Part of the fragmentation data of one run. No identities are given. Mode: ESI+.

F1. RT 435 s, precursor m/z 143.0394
[62.930,131] | [79.019,234] | [88.024,170] | [103.957,73] | [121.966,999].

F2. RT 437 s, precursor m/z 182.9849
[72.938,41] | [84.960,999] | [98.985,213] | [102.971,219] | [113.964,557] | [125.988,88] | [127.017,96] | [131.974,230] | [141.960,103] | [143.997,256] | [159.971,129].

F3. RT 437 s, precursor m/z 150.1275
[68.983,50] | [82.014,85] | [86.993,158] | [89.060,412] | [100.025,395] | [105.004,202] | [110.009,109] | [118.035,164] | [123.015,48] | [128.019,999] | [129.020,89] | [134.060,86] | [146.030,233] | [150.128,915].

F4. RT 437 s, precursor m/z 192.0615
[82.014,61] | [86.994,73] | [100.025,143] | [105.004,68] | [110.010,129] | [118.035,59] | [128.019,999] | [129.021,134] | [130.018,117] | [146.030,228] | [151.035,85].

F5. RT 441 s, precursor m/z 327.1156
[109.045,320] | [110.048,54] | [164.083,98] | [184.028,62] | [185.032,60] | [186.025,505] | [187.029,68] | [199.052,94] | [200.055,144] | [201.049,999] | [202.052,144] | [325.119,97] | [327.116,112].

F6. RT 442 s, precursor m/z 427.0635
[109.045,461] | [136.056,79] | [184.029,164] | [199.052,404] | [213.055,159] | [259.958,102] | [274.977,248] | [276.975,151] | [277.964,76] | [308.011,180] | [310.008,125] | [322.100,464] | [324.098,128] | [353.975,414] | [355.973,279] | [368.999,523] | [370.003,110] | [371.005,325] | [371.985,127] | [384.022,360] | [386.038,999] | [387.042,237] | [388.036,748] | [402.033,397] | [403.044,81] | [404.046,265] | [406.046,110] | [427.066,82].

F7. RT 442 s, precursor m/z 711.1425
[109.045,250] | [184.031,98] | [199.052,344] | [201.049,125] | [213.055,105] | [274.976,134] | [276.975,190] | [308.010,135] | [310.008,195] | [322.100,441] | [323.104,88] | [324.098,160] | [353.975,269] | [354.978,82] | [355.973,279] | [368.998,341] | [370.003,97] | [370.996,380] | [372.003,92] | [384.022,290] | [386.038,839] | [387.042,243] | [388.036,999] | [389.040,124] | [390.036,91] | [402.032,286] | [404.043,311] | [406.047,161].

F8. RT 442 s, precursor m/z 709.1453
[109.045,74] | [199.052,160] | [213.055,45] | [259.957,40] | [274.977,153] | [276.975,53] | [308.011,181] | [310.009,63] | [322.100,287] | [323.103,53] | [353.975,178] | [355.972,60] | [368.999,350] | [370.002,62] | [371.004,129] | [371.985,51] | [384.022,285] | [385.025,44] | [386.038,999] | [387.042,170] | [388.035,377] | [402.033,348] | [403.036,69] | [404.045,236] | [406.046,67] | [427.064,72].

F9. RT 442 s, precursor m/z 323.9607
[109.045,323] | [164.083,100] | [169.005,40] | [184.029,497] | [185.032,56] | [186.026,53] | [199.052,999] | [200.055,115] | [201.049,66].

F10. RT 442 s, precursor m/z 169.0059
[84.960,999] | [89.061,65] | [102.971,157] | [128.021,118] | [169.007,178].

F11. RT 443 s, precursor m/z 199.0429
[74.098,47] | [103.055,76] | [125.004,41] | [134.073,77] | [149.061,60] | [164.083,263] | [165.089,45] | [169.005,122] | [184.029,999] | [185.032,105] | [186.025,264].

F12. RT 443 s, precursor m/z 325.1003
[109.045,454] | [164.083,144] | [184.029,543] | [185.035,72] | [186.026,234] | [199.027,47] | [199.052,999] | [200.055,135] | [201.049,427].

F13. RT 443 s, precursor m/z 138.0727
[56.966,999] | [97.992,53] | [109.046,52] | [113.965,161] | [136.077,62] | [136.114,541].

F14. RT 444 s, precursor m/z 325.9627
[109.045,553] | [110.050,62] | [164.083,209] | [169.008,53] | [184.029,503] | [185.032,87] | [186.026,403] | [199.026,48] | [199.052,999] | [200.056,193] | [201.049,719] | [202.052,107] | [324.116,384].

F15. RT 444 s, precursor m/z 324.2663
[109.045,363] | [164.083,108] | [184.029,515] | [185.032,49] | [186.025,145] | [199.052,999] | [200.055,131] | [201.049,320].

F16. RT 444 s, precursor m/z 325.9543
[109.045,541] | [110.050,51] | [134.074,53] | [164.083,154] | [169.008,72] | [184.029,591] | [185.033,87] | [186.026,438] | [199.052,999] | [200.055,165] | [201.049,675] | [202.056,80] | [324.116,451].

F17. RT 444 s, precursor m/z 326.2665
[109.045,502] | [110.050,67] | [164.083,142] | [184.029,373] | [185.032,122] | [186.028,450] | [187.032,47] | [199.052,688] | [200.055,252] | [201.023,44] | [201.049,999] | [202.052,118] | [324.116,119].

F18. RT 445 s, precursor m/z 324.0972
[109.045,336] | [164.083,114] | [184.029,481] | [185.032,57] | [186.026,95] | [199.052,999] | [200.055,129] | [201.049,121].

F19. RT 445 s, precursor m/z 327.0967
[109.045,347] | [110.050,55] | [164.083,100] | [184.031,55] | [185.032,89] | [186.026,515] | [187.032,66] | [199.052,114] | [200.056,185] | [201.049,999] | [202.052,150] | [325.120,137].

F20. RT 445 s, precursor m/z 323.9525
[109.045,288] | [164.083,88] | [184.029,441] | [185.032,53] | [186.026,41] | [199.052,999] | [200.055,112] | [201.049,152].

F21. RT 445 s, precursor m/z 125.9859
[81.071,41] | [84.960,195] | [124.078,131] | [124.087,999].

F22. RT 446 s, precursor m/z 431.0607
[90.978,264] | [109.047,239] | [158.965,86] | [199.054,85] | [201.052,228] | [226.955,293] | [276.977,201] | [310.014,219] | [312.011,77] | [322.105,192] | [324.104,310] | [325.106,69] | [355.980,194] | [356.978,64] | [357.975,90] | [370.997,410] | [372.005,209] | [373.004,269] | [386.029,359] | [387.029,99] | [388.036,999] | [389.040,471] | [390.034,702] | [391.043,110] | [404.031,364] | [405.039,187] | [406.044,305] | [408.048,85].

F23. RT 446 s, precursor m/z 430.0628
[90.977,186] | [109.047,117] | [158.966,106] | [199.055,69] | [201.052,131] | [213.057,41] | [226.955,99] | [261.955,80] | [276.974,172] | [292.002,40] | [310.008,176] | [322.100,192] | [323.108,48] | [324.098,238] | [355.973,280] | [370.996,400] | [372.004,87] | [373.000,83] | [386.028,365] | [387.042,113] | [388.036,999] | [389.040,211] | [390.034,323] | [404.031,322] | [405.046,46] | [406.044,224] | [407.055,85].

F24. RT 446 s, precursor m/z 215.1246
[66.936,33] | [84.961,175] | [88.077,86] | [92.118,70] | [92.951,150] | [100.862,35] | [110.961,50] | [121.103,46] | [155.072,63] | [173.081,111] | [178.087,45] | [181.124,72] | [215.125,999].

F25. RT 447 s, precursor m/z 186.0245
[62.930,65] | [84.960,999] | [88.023,86] | [102.972,183] | [120.983,64] | [121.966,198] | [122.962,229] | [123.966,93] | [125.988,83] | [143.999,146] | [164.983,866].

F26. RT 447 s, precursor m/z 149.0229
[64.928,197] | [86.994,48] | [89.060,81] | [100.025,116] | [105.004,54] | [105.955,54] | [123.964,999] | [124.969,41] | [128.019,317] | [146.030,69] | [146.980,77] | [149.025,44].

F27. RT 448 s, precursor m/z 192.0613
[59.050,43] | [68.983,43] | [82.014,86] | [86.994,101] | [100.025,227] | [105.004,119] | [110.009,125] | [118.035,64] | [128.019,999] | [129.022,162] | [130.017,104] | [146.030,212] | [151.035,76].

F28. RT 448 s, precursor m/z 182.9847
[72.938,46] | [84.960,999] | [90.949,44] | [98.985,196] | [102.972,165] | [113.964,601] | [123.082,85] | [125.987,48] | [127.017,85] | [131.974,233] | [141.960,70] | [143.997,220] | [159.969,156] | [169.007,41].

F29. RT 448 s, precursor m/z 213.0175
[84.960,698] | [88.077,225] | [88.953,999] | [102.971,71] | [106.965,197] | [109.103,44] | [125.988,148] | [129.981,76] | [143.997,326] | [147.990,266] | [166.002,63] | [195.124,45].

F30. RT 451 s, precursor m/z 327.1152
[98.985,153] | [109.045,979] | [110.050,200] | [138.073,71] | [164.085,124] | [171.004,60] | [184.029,97] | [185.032,128] | [186.025,999] | [187.032,127] | [199.055,74] | [200.056,114] | [201.052,741] | [202.053,123] | [325.119,175] | [327.117,164].

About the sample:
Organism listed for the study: Law enforcement seizures, Powder
Extract: methanol
Material: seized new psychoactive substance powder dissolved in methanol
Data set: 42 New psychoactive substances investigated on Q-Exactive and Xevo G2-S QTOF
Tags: new psychoactive substances, NPS, data dependent acquisition, data independent acquisition
